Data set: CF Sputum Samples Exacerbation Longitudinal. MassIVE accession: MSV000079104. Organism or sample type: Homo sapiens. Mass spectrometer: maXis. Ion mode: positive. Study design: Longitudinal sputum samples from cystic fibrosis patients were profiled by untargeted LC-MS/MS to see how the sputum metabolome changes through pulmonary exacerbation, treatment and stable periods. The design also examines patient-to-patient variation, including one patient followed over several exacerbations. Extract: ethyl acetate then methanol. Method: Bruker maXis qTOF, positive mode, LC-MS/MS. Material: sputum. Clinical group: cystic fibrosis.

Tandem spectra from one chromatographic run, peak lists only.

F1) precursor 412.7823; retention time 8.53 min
136.1170 <16>
140.9645 <17>
216.9897 <15>
239.1459 <16>
268.8984 <15>
302.1358 <18>
311.2004 <14>
321.2107 <24>
322.2195 <15>
324.8674 <17>
329.1753 <16>
337.2185 <32>
339.2227 <100>
340.2262 <15>
343.2567 <17>
347.8478 <14>
362.2546 <18>
371.2694 <18>
371.7784 <16>
380.2064 <15>
387.9601 <16>
389.2704 <16>

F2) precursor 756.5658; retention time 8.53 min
125.0019 <5>
164.0074 <4>
184.0756 <100>
184.1344 <4>
337.2757 <5>
339.2971 <5>
365.2982 <5>
418.3257 <4>
425.3212 <4>
443.1572 <4>
522.3361 <4>
573.4935 <11>
577.7928 <4>
586.3007 <4>
630.5676 <5>
638.8052 <5>
697.4994 <7>
698.4700 <8>
713.4183 <5>
733.5074 <4>
753.5313 <8>
754.5606 <6>

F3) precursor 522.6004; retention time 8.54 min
123.9472 <19>
149.0655 <24>
179.1083 <19>
236.9106 <19>
252.8887 <16>
258.8864 <14>
277.1389 <21>
284.3078 <24>
298.1192 <22>
324.2471 <22>
341.2391 <19>
352.1294 <15>
373.0612 <28>
380.8625 <14>
384.8773 <16>
386.8711 <15>
451.4913 <15>
478.3512 <14>
479.2614 <18>
484.4775 <14>
504.3500 <14>
522.6008 <100>

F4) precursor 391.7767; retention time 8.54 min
153.1263 <40>
162.9501 <58>
198.9710 <41>
241.0485 <57>
247.1677 <41>
256.2705 <45>
258.0481 <41>
264.2735 <41>
277.9280 <39>
304.8977 <50>
312.8809 <48>
321.2403 <43>
325.2370 <43>
327.2104 <73>
338.2202 <51>
340.2216 <45>
350.7751 <55>
356.2644 <47>
357.2370 <100>
361.8948 <45>
362.7851 <49>
374.0690 <46>

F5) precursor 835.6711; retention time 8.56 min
131.0841 <30>
184.0767 <90>
334.0424 <22>
362.9215 <40>
430.9214 <36>
440.9270 <30>
639.4694 <24>
649.5212 <23>
650.2440 <25>
653.5671 <22>
709.5086 <23>
764.5685 <41>
766.5822 <39>
768.6139 <33>
776.5274 <26>
776.5974 <37>
782.5743 <24>
809.6220 <28>
820.6165 <23>
825.5896 <22>
830.5491 <25>
835.6685 <100>

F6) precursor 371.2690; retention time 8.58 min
150.1341 <38>
162.9475 <43>
169.0447 <42>
180.9561 <46>
216.9839 <50>
238.2572 <51>
239.1428 <47>
240.0330 <38>
244.1359 <45>
250.1428 <43>
263.1531 <41>
264.2682 <59>
267.1228 <38>
268.2657 <41>
312.2194 <44>
323.1049 <39>
333.2572 <44>
362.2691 <100>
362.7716 <57>
369.1851 <49>
369.4238 <96>
369.4493 <80>

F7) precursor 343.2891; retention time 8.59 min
107.0860 <19>
124.9997 <15>
126.0655 <18>
140.0740 <22>
140.9615 <21>
141.0934 <17>
146.9928 <14>
163.0847 <9>
184.0765 <100>
185.0781 <20>
193.1983 <20>
197.0709 <17>
241.8062 <13>
255.1153 <14>
262.8949 <10>
264.2702 <32>
265.2738 <13>
300.0673 <15>
301.2129 <13>
341.1730 <13>
341.2061 <15>
341.2833 <12>

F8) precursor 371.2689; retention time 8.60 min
138.0697 <28>
162.9501 <30>
165.1703 <31>
170.0476 <30>
189.0412 <24>
230.0986 <30>
240.0307 <28>
248.1528 <32>
258.0321 <29>
265.2653 <27>
282.8935 <31>
284.1602 <24>
286.0925 <27>
302.2361 <26>
304.8922 <26>
324.3332 <34>
328.9840 <24>
347.9220 <34>
362.2631 <100>
363.2666 <26>
369.4376 <24>
371.2725 <26>

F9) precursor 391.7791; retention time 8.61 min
109.1076 <21>
121.1033 <25>
149.0253 <50>
180.9599 <40>
184.0737 <40>
186.0758 <21>
222.0218 <33>
248.1538 <28>
261.1564 <21>
265.2881 <23>
293.1950 <28>
313.2036 <20>
318.3114 <23>
342.9323 <21>
362.2611 <94>
362.3076 <25>
362.7659 <39>
371.2669 <100>
371.7694 <51>
372.2723 <40>
372.7883 <34>
380.2779 <35>

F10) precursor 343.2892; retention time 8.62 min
124.9952 <30>
166.0668 <42>
184.0778 <71>
206.9276 <20>
230.9326 <47>
242.1529 <31>
254.9214 <41>
257.2750 <39>
264.2720 <100>
278.8910 <32>
297.2882 <26>
300.1293 <32>
329.8834 <49>
331.2113 <36>
341.2666 <33>
341.3237 <36>

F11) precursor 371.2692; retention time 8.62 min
162.9552 <37>
180.9615 <31>
197.0849 <38>
198.9641 <24>
234.9908 <26>
240.0337 <26>
248.1449 <33>
254.1626 <39>
257.1059 <23>
263.1240 <27>
264.2716 <79>
284.1133 <25>
299.1957 <30>
305.1807 <38>
324.3224 <28>
362.2632 <100>
362.7740 <36>
365.7744 <33>
367.7449 <31>
368.4283 <23>
369.2769 <30>
369.4338 <57>

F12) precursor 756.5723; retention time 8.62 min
97.0676 <4>
146.9814 <7>
184.0764 <100>
219.1292 <4>
291.2728 <5>
339.2903 <7>
376.8918 <4>
398.8744 <5>
413.7933 <5>
417.8068 <5>
418.3114 <6>
504.3656 <5>
542.4827 <5>
543.5148 <5>
573.4814 <8>
666.4925 <8>
697.4801 <6>
698.4906 <8>
709.5256 <5>
725.5640 <7>
726.5594 <6>
754.5714 <5>

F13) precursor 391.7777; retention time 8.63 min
135.1191 <17>
149.0246 <33>
184.0744 <39>
239.2136 <20>
239.2444 <19>
240.1471 <17>
258.0498 <25>
264.2709 <27>
277.9545 <19>
339.2197 <28>
341.2538 <18>
359.2759 <17>
362.2596 <73>
362.7631 <62>
363.2666 <20>
364.7589 <19>
371.2712 <100>
371.7704 <84>
372.2649 <31>
380.2735 <19>
382.7770 <19>
384.2685 <19>

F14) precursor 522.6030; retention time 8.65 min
158.9684 <8>
232.9208 <7>
253.1166 <11>
264.2648 <7>
337.2802 <8>
339.2201 <6>
350.8608 <6>
353.3853 <9>
360.2536 <9>
362.2546 <12>
366.9324 <7>
370.8810 <8>
371.7708 <9>
380.2685 <10>
405.8364 <10>
407.7953 <6>
457.1032 <9>
457.2181 <6>
460.2701 <7>
465.3478 <7>
503.4922 <8>
522.6016 <100>

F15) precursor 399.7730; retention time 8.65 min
90.9780 <37>
129.9926 <35>
165.1627 <33>
184.0885 <29>
194.9450 <37>
264.2798 <55>
284.9156 <32>
296.2039 <39>
302.1531 <41>
313.2097 <50>
320.2032 <30>
321.2073 <32>
332.2190 <33>
339.2228 <100>
340.2248 <38>
341.2281 <30>
349.2485 <32>
371.2637 <35>
371.7708 <30>
379.2601 <46>
387.7837 <29>
397.3106 <37>

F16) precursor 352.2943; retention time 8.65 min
99.0660 <5>
113.0782 <5>
121.1041 <5>
125.0027 <17>
131.0955 <6>
151.0866 <7>
172.8620 <7>
184.0756 <80>
184.1080 <5>
185.0795 <5>
186.0866 <5>
198.2180 <5>
240.9250 <5>
256.2714 <10>
257.2741 <4>
264.2701 <100>
265.2753 <26>
266.2829 <6>
286.9178 <5>
293.1336 <6>
304.1699 <5>
350.1841 <20>

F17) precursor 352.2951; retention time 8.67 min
97.1127 <3>
109.1013 <5>
121.1033 <4>
124.9996 <7>
131.0909 <4>
158.9659 <3>
166.0653 <4>
184.0762 <100>
185.0802 <9>
225.1116 <4>
236.2463 <3>
236.9780 <4>
248.2484 <4>
254.0579 <4>
256.2669 <7>
257.2686 <7>
264.2695 <66>
265.2726 <12>
281.2690 <4>
320.1889 <4>
329.8906 <6>
350.2833 <4>

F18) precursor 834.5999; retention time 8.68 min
97.0754 <16>
146.9783 <17>
184.0763 <60>
283.2819 <17>
444.3394 <18>
475.4957 <21>
492.4820 <100>
493.4923 <31>
534.2980 <22>
652.6140 <17>
653.6129 <27>
666.4908 <29>
667.4971 <33>
707.5089 <17>
725.5714 <18>
726.5655 <24>
745.4948 <18>
766.5399 <20>
766.6030 <31>
775.5215 <20>
776.5994 <28>
817.5946 <22>

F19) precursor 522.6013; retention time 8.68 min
129.9881 <12>
131.1638 <18>
184.0764 <14>
222.9133 <13>
232.9208 <8>
264.2842 <14>
293.9008 <11>
319.2281 <10>
321.2795 <11>
342.8950 <16>
343.8506 <15>
362.2659 <15>
364.7551 <15>
371.2682 <12>
409.8354 <9>
414.8506 <19>
436.2174 <8>
444.2052 <13>
464.5239 <13>
477.0115 <12>
518.6176 <9>
522.6040 <100>

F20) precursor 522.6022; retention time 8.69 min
139.1076 <8>
184.0760 <13>
186.1192 <9>
202.9674 <7>
205.0909 <10>
252.0286 <7>
261.1714 <10>
265.2655 <11>
273.2596 <7>
291.2286 <11>
322.8689 <10>
324.8782 <8>
356.2607 <9>
362.7509 <10>
385.1975 <7>
390.8545 <10>
392.8755 <8>
443.1530 <11>
451.2207 <10>
479.1829 <11>
481.3200 <10>
522.6032 <100>

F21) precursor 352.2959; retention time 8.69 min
104.1043 <5>
123.0448 <5>
125.0041 <5>
128.1094 <7>
131.0955 <7>
140.0151 <5>
147.0845 <5>
166.0682 <5>
184.0750 <100>
185.0790 <17>
212.1708 <6>
222.2216 <6>
222.9044 <6>
240.9162 <6>
256.2646 <10>
264.2709 <74>
264.3109 <6>
265.2733 <23>
266.2853 <6>
295.1919 <6>
319.2317 <4>
350.1864 <8>

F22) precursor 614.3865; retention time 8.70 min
98.0603 <26>
127.0371 <20>
138.0574 <79>
162.9348 <21>
168.0663 <74>
186.0780 <74>
186.1165 <21>
187.1115 <26>
204.0889 <100>
226.9541 <28>
264.2729 <75>
345.1731 <21>
366.1397 <57>
367.1480 <20>
431.8267 <22>
437.8067 <34>
490.5062 <27>
502.4950 <24>
520.5165 <86>
521.5195 <39>
522.5287 <27>
548.7796 <26>

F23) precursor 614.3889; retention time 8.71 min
98.0898 <15>
126.0571 <14>
138.0564 <68>
144.0662 <14>
166.0924 <18>
168.0675 <99>
169.0742 <14>
186.0782 <58>
187.0925 <14>
204.0894 <100>
264.2675 <70>
265.2655 <15>
317.1726 <17>
366.1414 <42>
502.4979 <42>
502.5381 <18>
503.5063 <27>
506.8112 <16>
520.5160 <59>
521.5165 <24>
522.5305 <16>
612.4193 <16>

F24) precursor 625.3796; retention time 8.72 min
137.0287 <41>
168.0655 <33>
186.0785 <31>
204.0975 <46>
256.2769 <38>
263.0369 <35>
265.2715 <98>
308.9051 <33>
309.9589 <32>
352.9117 <33>
366.1347 <38>
417.7783 <33>
446.8811 <48>
503.5190 <34>
504.5137 <41>
542.8144 <36>
616.3793 <68>
616.8804 <58>
617.3641 <66>
617.4185 <46>
622.0302 <95>
623.0330 <100>

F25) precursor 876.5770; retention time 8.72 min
184.0755 <45>
339.3008 <43>
358.2468 <43>
478.3251 <54>
624.8535 <43>
683.8102 <45>
698.7962 <40>
700.7809 <45>
725.5598 <60>
734.7153 <48>
740.5582 <43>
742.2543 <40>
766.5950 <44>
767.2398 <59>
774.2401 <51>
783.5768 <48>
794.6572 <46>
808.5919 <100>
809.5977 <46>
837.6763 <40>
873.5984 <40>
874.6516 <40>

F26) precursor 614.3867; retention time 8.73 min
126.0566 <20>
138.0568 <67>
145.0545 <17>
168.0688 <100>
169.0639 <18>
186.0764 <87>
187.0762 <26>
204.0884 <64>
205.0966 <30>
264.2712 <59>
265.2702 <16>
270.9724 <31>
314.9295 <17>
361.2780 <18>
366.1448 <49>
366.9158 <27>
410.8634 <16>
502.5073 <25>
520.5167 <66>
521.5209 <23>
524.5308 <17>
579.7147 <21>

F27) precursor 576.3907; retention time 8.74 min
199.1241 <86>
226.9577 <84>
251.1794 <71>
264.2584 <51>
304.9235 <87>
310.9091 <97>
353.9243 <54>
371.0919 <63>
376.8996 <54>
377.2744 <53>
391.8584 <51>
392.8761 <56>
460.8467 <67>
462.9596 <70>
463.2509 <69>
512.3279 <60>
514.4880 <77>
528.8240 <57>
530.8075 <59>
573.4297 <66>
574.3441 <64>
576.3874 <100>

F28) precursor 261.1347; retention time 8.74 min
112.9915 <37>
131.0021 <100>
133.0441 <37>
133.0785 <46>
149.0121 <46>
152.9614 <39>
164.1641 <51>
197.1492 <20>
199.9225 <56>
218.9407 <57>
234.1282 <53>
236.9443 <39>
247.1145 <28>

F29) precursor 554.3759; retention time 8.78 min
113.1375 <20>
224.9414 <18>
235.1311 <17>
249.1743 <20>
295.1543 <14>
307.3017 <20>
311.0109 <17>
347.2987 <14>
352.9092 <16>
362.2697 <18>
381.3015 <15>
385.3733 <15>
421.8315 <23>
461.8812 <15>
482.8188 <14>
489.1408 <13>
489.8585 <20>
498.7831 <21>
536.4116 <16>
552.3894 <15>
552.6560 <14>
554.3763 <100>

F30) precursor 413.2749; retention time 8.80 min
91.0539 <41>
93.0685 <37>
110.1056 <45>
119.0142 <36>
163.0187 <37>
163.9424 <42>
179.9750 <38>
184.0813 <45>
189.0275 <39>
198.9613 <36>
201.9254 <36>
240.1009 <39>
264.2648 <38>
265.2752 <68>
312.2229 <41>
321.2164 <54>
322.2213 <100>
339.2242 <66>
357.2355 <57>
362.2665 <45>
391.7836 <37>
410.2102 <36>

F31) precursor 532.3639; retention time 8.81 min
135.0002 <12>
179.0676 <15>
184.0858 <15>
240.1934 <13>
265.9596 <12>
330.9144 <15>
333.2076 <15>
339.0809 <13>
339.2091 <15>
362.7547 <13>
371.2836 <22>
390.8505 <13>
391.8505 <12>
399.2442 <14>
418.8896 <12>
437.8900 <20>
464.2409 <18>
480.4951 <14>
504.3411 <12>
510.9820 <11>
529.4649 <14>
532.3664 <100>

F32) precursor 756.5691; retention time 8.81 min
97.1068 <4>
146.9808 <13>
182.0259 <5>
184.0752 <100>
185.0801 <6>
237.1220 <5>
257.2495 <5>
314.2800 <5>
337.2729 <4>
339.2906 <10>
340.2981 <7>
365.3063 <12>
542.4917 <5>
573.4965 <7>
574.4935 <6>
610.7607 <5>
697.4929 <13>
698.4760 <6>
725.5513 <11>
725.5852 <5>
726.5544 <7>
756.5732 <7>

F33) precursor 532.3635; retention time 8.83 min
309.9974 <24>
325.0504 <28>
329.2341 <21>
330.2564 <26>
339.2715 <37>
362.2773 <27>
371.2636 <56>
371.7787 <22>
380.2718 <40>
381.2665 <28>
387.2705 <36>
391.7796 <31>
399.2998 <20>
399.7971 <29>
403.1986 <25>
449.8056 <21>
454.8849 <23>
465.2188 <46>
471.2005 <21>
480.3381 <23>
495.3179 <37>
532.3636 <100>

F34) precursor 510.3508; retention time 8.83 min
135.0002 <17>
158.9684 <14>
203.0950 <21>
249.1554 <18>
297.1132 <22>
301.1335 <16>
308.9191 <17>
329.2367 <12>
353.2731 <21>
363.2211 <14>
365.8239 <17>
371.2669 <22>
371.8245 <23>
413.2753 <16>
429.4726 <32>
442.2946 <21>
444.7632 <20>
465.2534 <16>
503.3092 <19>
507.3490 <17>
508.3626 <16>
510.3513 <100>

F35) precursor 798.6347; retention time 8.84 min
125.0009 <7>
146.9836 <6>
184.0759 <100>
185.0787 <18>
186.0805 <9>
283.0944 <5>
331.2548 <5>
356.9183 <6>
380.2917 <5>
455.2457 <6>
460.8680 <5>
497.2243 <5>
585.3181 <5>
613.5329 <6>
625.5264 <5>
656.5724 <8>
667.4689 <5>
738.5233 <8>
760.5842 <5>
795.6007 <6>
795.6193 <7>
796.6424 <13>

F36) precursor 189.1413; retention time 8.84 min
117.0574 <52>
131.0613 <41>
134.0980 <100>
135.1042 <65>
149.1183 <58>
150.1268 <31>
156.9947 <45>
159.0863 <22>
174.1228 <45>
189.1452 <30>

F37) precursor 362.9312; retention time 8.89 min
108.0541 <35>
109.1034 <24>
123.1177 <35>
139.0043 <21>
149.0631 <39>
158.9664 <100>
207.1453 <35>
221.1134 <30>
226.9540 <87>
237.1312 <38>
247.2460 <35>
282.8801 <34>
298.0779 <21>
300.8917 <53>
302.1358 <39>
303.1260 <25>
323.2217 <37>
341.2368 <67>
358.7216 <30>
359.2547 <41>
360.3140 <22>
360.3745 <21>

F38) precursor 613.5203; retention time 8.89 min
105.1099 <27>
136.0543 <24>
200.9481 <23>
270.9682 <20>
272.0503 <17>
329.2459 <100>
330.2511 <27>
334.8868 <32>
347.2616 <25>
349.2448 <24>
386.8437 <17>
390.8623 <18>
398.2586 <21>
439.2320 <19>
442.4453 <25>
469.3016 <30>
479.3746 <20>
485.3146 <24>
491.8250 <23>
506.3498 <20>
551.4216 <24>
610.3820 <23>

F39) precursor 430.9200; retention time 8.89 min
95.0876 <25>
157.0047 <20>
158.9667 <16>
164.0698 <17>
195.9689 <18>
225.9933 <17>
226.9531 <100>
275.8648 <16>
294.9478 <15>
300.8952 <16>
301.8868 <21>
314.2094 <13>
323.2266 <14>
329.2367 <15>
339.2188 <23>
361.3044 <16>
380.3112 <16>
387.1138 <18>
390.2370 <17>
409.3400 <15>
412.3008 <23>
429.3299 <27>

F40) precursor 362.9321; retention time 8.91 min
90.9799 <42>
109.1076 <38>
123.1175 <42>
158.9652 <99>
226.9532 <100>
230.0639 <50>
240.0700 <28>
256.2418 <38>
300.8782 <83>
303.1953 <40>
323.2266 <26>
330.0280 <5>
359.2533 <36>
360.3669 <24>
361.2704 <37>
361.3158 <42>
361.3688 <31>

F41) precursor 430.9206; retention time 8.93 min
140.9847 <27>
158.9656 <70>
174.9879 <26>
209.0775 <25>
217.0865 <29>
226.9533 <100>
254.1435 <27>
278.9068 <22>
293.1848 <25>
300.8814 <24>
311.2953 <28>
312.3003 <29>
317.1797 <23>
321.2260 <25>
331.2169 <24>
339.2329 <35>
347.2060 <22>
372.8383 <23>
373.3111 <27>
383.3445 <22>
388.3051 <24>
409.2957 <30>

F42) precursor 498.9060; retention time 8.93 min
140.9611 <23>
158.9667 <100>
159.8503 <6>
159.9611 <8>
162.9501 <17>
176.9944 <18>
207.2370 <11>
218.9259 <9>
226.9506 <36>
253.1451 <21>
294.9457 <7>
300.8987 <19>
321.2189 <16>
322.8630 <20>
328.8721 <14>
353.1160 <17>
390.8623 <14>
460.2103 <19>
496.2263 <11>
497.2420 <17>
497.3130 <14>
497.3929 <12>

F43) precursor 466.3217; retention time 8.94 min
158.9633 <23>
175.0406 <26>
175.9501 <36>
257.1218 <25>
262.9013 <27>
295.2021 <31>
327.0952 <27>
329.2553 <61>
330.2490 <37>
335.1892 <30>
337.2875 <11>
342.8402 <22>
343.1830 <8>
359.2495 <15>
385.2913 <27>
392.8755 <25>
401.1831 <27>
401.2708 <23>
421.1859 <23>
424.8329 <13>
464.2880 <17>
466.3239 <100>

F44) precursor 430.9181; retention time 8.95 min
91.1128 <18>
140.9563 <24>
145.0880 <36>
158.9660 <100>
159.1190 <18>
159.9711 <34>
160.9771 <31>
163.0161 <47>
226.9277 <44>
226.9506 <50>
260.8884 <22>
285.7863 <40>
286.9043 <44>
300.8870 <62>
307.2040 <39>
311.3023 <28>
321.2082 <44>
322.8689 <26>
336.1919 <37>
341.2354 <36>
349.2560 <34>
383.2704 <31>

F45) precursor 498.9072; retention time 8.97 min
140.0693 <19>
158.9641 <100>
199.1325 <21>
226.9547 <61>
293.9178 <16>
300.8883 <23>
301.1473 <13>
302.8523 <18>
302.9077 <16>
313.2858 <22>
330.8818 <15>
340.8789 <13>
356.2194 <16>
362.8799 <17>
387.1921 <14>
414.3400 <14>
424.2056 <18>
436.2049 <13>
458.3252 <14>
466.3229 <13>
496.2751 <11>
497.3441 <17>

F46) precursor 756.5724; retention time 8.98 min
104.1125 <6>
125.0022 <5>
146.9855 <14>
184.0752 <100>
185.0853 <6>
274.0992 <7>
300.8849 <5>
337.2741 <9>
339.2976 <13>
340.3057 <6>
361.2730 <7>
365.3216 <8>
495.1319 <6>
502.3274 <6>
532.9371 <5>
603.9873 <5>
667.4844 <5>
695.5231 <8>
696.5415 <5>
697.4947 <7>
698.5226 <5>
753.5325 <6>

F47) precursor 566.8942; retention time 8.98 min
135.0071 <20>
158.9663 <79>
179.1109 <19>
226.9533 <100>
248.9073 <12>
267.2692 <18>
268.1548 <18>
300.8814 <21>
304.9061 <20>
310.9161 <17>
324.8638 <22>
356.8394 <22>
368.8792 <16>
371.1570 <16>
380.3034 <24>
390.8544 <18>
392.2919 <20>
430.8512 <16>
483.1862 <13>
502.2605 <14>
563.3936 <17>
565.3320 <12>

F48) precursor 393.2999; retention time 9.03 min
96.0838 <17>
121.0354 <15>
149.0248 <100>
150.8055 <11>
170.0346 <8>
184.0756 <45>
190.9642 <17>
198.9753 <20>
200.9396 <17>
222.0228 <7>
237.2293 <14>
240.0408 <22>
250.2592 <12>
258.0449 <11>
260.1143 <18>
262.8949 <16>
264.2713 <11>
289.2215 <13>
322.2291 <20>
339.2212 <11>
360.8582 <13>
362.2015 <10>

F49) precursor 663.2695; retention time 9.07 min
226.9547 <28>
251.1353 <34>
272.2243 <34>
296.9932 <34>
414.8708 <35>
461.0732 <28>
509.1796 <27>
555.7717 <32>
557.8286 <31>
565.2455 <32>
566.2512 <50>
591.3424 <28>
621.3193 <71>
621.3859 <30>
622.3184 <100>
623.3322 <28>
643.2953 <39>
644.3251 <32>
645.3003 <30>
660.2747 <44>
661.2665 <28>
661.5037 <27>

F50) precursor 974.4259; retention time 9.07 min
226.9487 <6>
311.9311 <6>
351.1740 <6>
352.2415 <5>
353.2039 <5>
353.3068 <5>
358.2996 <6>
610.8246 <6>
622.3338 <7>
623.3395 <6>
643.1888 <5>
643.2993 <100>
643.4917 <7>
644.3066 <53>
644.5270 <7>
645.3105 <11>
661.2952 <6>
768.5579 <5>
770.8844 <5>
837.6647 <5>
847.2652 <7>
971.5385 <6>

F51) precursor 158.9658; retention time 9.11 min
103.9602 <47>
104.0515 <51>
144.0829 <43>
145.0822 <79>
146.0854 <100>

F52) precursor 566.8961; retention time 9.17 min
135.0048 <16>
158.9606 <34>
184.0858 <13>
226.9560 <100>
227.2036 <17>
227.9512 <22>
235.1708 <20>
255.1248 <17>
292.9190 <16>
305.1668 <14>
314.8907 <26>
317.2116 <17>
323.1586 <12>
362.8685 <12>
363.1870 <22>
389.0153 <23>
412.8465 <18>
434.8833 <12>
481.2327 <16>
554.8009 <18>
564.3812 <16>
564.4900 <10>

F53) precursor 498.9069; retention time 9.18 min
90.9780 <36>
158.9640 <100>
220.1084 <19>
226.9552 <48>
249.1680 <29>
300.7813 <28>
300.8883 <13>
301.2198 <17>
322.8677 <15>
341.2391 <19>
354.1040 <18>
362.8799 <29>
404.4864 <3>
440.2336 <22>
442.2946 <20>
457.2905 <13>
496.3238 <15>
497.3219 <32>

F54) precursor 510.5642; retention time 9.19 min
103.9886 <22>
158.9633 <13>
223.9099 <12>
230.0473 <19>
244.8921 <11>
254.2927 <16>
255.2965 <18>
258.2839 <13>
262.8981 <13>
282.3220 <15>
283.3142 <14>
286.3113 <13>
298.9135 <10>
300.8918 <21>
302.1670 <14>
334.1443 <15>
344.8810 <13>
380.8741 <14>
492.5686 <18>
493.5389 <14>
508.3267 <11>
510.5660 <100>

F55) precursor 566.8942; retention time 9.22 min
104.1109 <20>
109.1034 <18>
158.9637 <36>
184.0777 <14>
191.1485 <14>
225.2460 <7>
226.9525 <100>
227.9573 <16>
228.0414 <6>
228.9604 <17>
294.9430 <16>
305.1842 <19>
305.2850 <3>
312.1843 <16>
335.2621 <20>
367.2032 <17>
391.8545 <20>
421.2308 <14>
527.3651 <11>
565.1474 <19>
565.3130 <18>

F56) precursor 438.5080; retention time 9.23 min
149.0922 <5>
161.1261 <8>
178.0923 <7>
182.0877 <4>
186.2251 <5>
191.0797 <4>
214.2589 <8>
236.9259 <6>
238.8874 <5>
242.2799 <5>
257.8915 <4>
270.0484 <2>
270.3068 <4>
283.0576 <3>
325.1796 <7>
369.2272 <3>
371.1724 <4>
385.2952 <4>
420.8307 <5>
432.8115 <4>
436.0304 <2>
438.5080 <100>

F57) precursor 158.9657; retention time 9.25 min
99.0580 <43>
146.0862 <100>
146.2987 <8>
147.8095 <13>

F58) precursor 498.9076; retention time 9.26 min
137.0567 <15>
158.9649 <100>
163.0390 <23>
212.1099 <26>
213.0878 <15>
217.1099 <15>
221.1430 <18>
226.9535 <82>
227.9512 <13>
251.1163 <20>
281.0021 <16>
282.8768 <15>
300.8987 <21>
305.2364 <15>
315.0178 <17>
322.8737 <26>
328.8504 <12>
354.1003 <20>
371.1570 <16>
458.3124 <16>
496.8250 <27>
497.2812 <19>

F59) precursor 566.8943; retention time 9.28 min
104.1074 <14>
111.0515 <9>
132.9913 <12>
158.9641 <49>
221.1104 <14>
226.9559 <100>
227.9572 <15>
229.1336 <6>
295.0756 <8>
296.9452 <9>
336.9002 <7>
362.9367 <4>
390.8673 <16>
390.9214 <18>
425.4074 <11>
454.9697 <7>
461.8213 <9>
467.3721 <10>
543.5101 <17>
564.4096 <10>
565.2758 <9>

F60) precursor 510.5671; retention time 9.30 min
142.9401 <54>
142.9838 <22>
145.1384 <14>
158.9680 <18>
164.0851 <17>
254.2990 <17>
258.2784 <20>
259.2932 <22>
279.2301 <17>
282.3181 <17>
286.3147 <23>
302.8766 <17>
351.3232 <18>
353.8045 <14>
397.8575 <15>
408.3742 <15>
452.8243 <18>
480.8660 <16>
507.3131 <16>
508.2639 <15>
508.2953 <16>
510.5677 <100>

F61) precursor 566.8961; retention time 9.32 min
70.9058 <5>
158.9157 <15>
158.9651 <37>
181.9964 <9>
200.9565 <17>
226.9540 <100>
227.9580 <11>
279.8889 <7>
283.2618 <12>
294.9374 <19>
337.1669 <14>
362.9178 <11>
383.0328 <9>
433.3085 <6>
437.1947 <9>
465.2319 <12>
471.1400 <12>
479.2047 <14>
494.6847 <6>
498.3121 <11>
498.6098 <6>
542.5058 <8>

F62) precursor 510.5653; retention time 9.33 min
134.0192 <11>
135.0048 <12>
142.9413 <58>
195.1006 <19>
195.9773 <13>
226.9577 <13>
235.1250 <13>
254.2831 <9>
269.3000 <6>
282.3163 <18>
286.3080 <15>
298.1673 <16>
298.9100 <12>
312.8738 <12>
429.3365 <13>
446.1620 <11>
467.0882 <17>
492.5461 <18>
493.5566 <12>
494.5696 <12>
508.5925 <14>
510.5659 <100>

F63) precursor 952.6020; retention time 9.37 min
123.9406 <9>
135.0071 <12>
205.2591 <17>
263.1273 <10>
362.9253 <8>
431.9259 <9>
474.9361 <8>
610.3968 <10>
652.7635 <9>
670.3101 <9>
716.9949 <13>
743.2469 <9>
785.6784 <9>
787.7159 <9>
809.7239 <9>
841.2975 <11>
873.6866 <9>
884.6196 <100>
885.6165 <64>
886.6193 <16>
906.5891 <23>
907.6132 <26>
